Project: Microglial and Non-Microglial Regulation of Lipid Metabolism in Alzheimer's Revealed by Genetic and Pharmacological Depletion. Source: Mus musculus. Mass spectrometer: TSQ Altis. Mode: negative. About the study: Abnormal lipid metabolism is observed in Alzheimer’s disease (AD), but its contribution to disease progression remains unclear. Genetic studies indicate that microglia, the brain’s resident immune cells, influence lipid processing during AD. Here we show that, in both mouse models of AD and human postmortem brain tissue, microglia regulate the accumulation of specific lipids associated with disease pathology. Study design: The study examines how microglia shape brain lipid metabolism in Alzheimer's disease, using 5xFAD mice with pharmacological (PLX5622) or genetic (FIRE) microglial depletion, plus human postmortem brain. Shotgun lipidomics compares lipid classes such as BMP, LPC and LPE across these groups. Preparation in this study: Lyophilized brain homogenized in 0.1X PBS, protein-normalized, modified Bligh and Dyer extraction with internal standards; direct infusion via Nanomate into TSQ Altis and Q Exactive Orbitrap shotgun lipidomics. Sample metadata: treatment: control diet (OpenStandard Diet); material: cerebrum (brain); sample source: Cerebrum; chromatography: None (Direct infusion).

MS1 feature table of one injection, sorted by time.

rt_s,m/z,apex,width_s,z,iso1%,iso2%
1,666.0,6.4e4,4,-,-,-
1,662.1,3.4e4,6,-,-,-
1,626.7,3.0e4,2,-,-,-
2,552.7,6.2e4,4,-,-,-
2,785.8,6.8e4,3,-,-,-
2,944.7,4.5e4,9,-,-,-
2,649.5,3.2e4,3,-,-,-
3,968.5,5.2e4,11,-,-,-
3,744.0,4.5e4,4,-,-,-
3,977.5,3.3e4,3,-,-,-
3,782.7,6.7e4,4,-,-,-
3,592.6,6.7e4,4,-,-,-
3,949.0,4.2e4,4,-,-,-
3,664.7,4.1e4,3,-,-,-
3,646.7,3.9e4,2,-,-,-
3,871.6,3.0e4,4,-,-,-
4,739.4,9.9e4,2,-,-,-
4,798.4,7.1e4,5,-,-,-
4,815.6,6.6e4,7,-,-,-
4,604.7,6.2e4,4,-,-,-
4,634.6,5.7e4,4,-,-,-
4,571.5,4.3e4,4,-,-,-
4,854.7,4.0e4,4,-,-,-
4,943.5,3.9e4,8,-,-,-
4,704.2,3.7e4,2,-,-,-
4,615.8,3.7e4,5,-,-,-
4,698.5,3.5e4,9,-,-,-
4,529.3,3.4e4,10,-,-,-
4,595.8,3.3e4,5,-,-,-
4,743.6,6.1e4,13,-,-,-
4,571.9,5.9e4,5,-,-,-
4,719.2,5.3e4,8,-,-,-
4,802.8,4.9e4,4,-,-,-
4,648.1,4.8e4,3,-,-,-
4,987.1,4.6e4,3,-,-,-
4,532.6,4.5e4,4,-,-,-
4,691.7,3.8e4,4,-,-,-
4,527.5,2.4e4,4,-,-,-
5,608.3,6.7e4,7,-,-,-
5,613.3,6.2e4,3,-,-,-
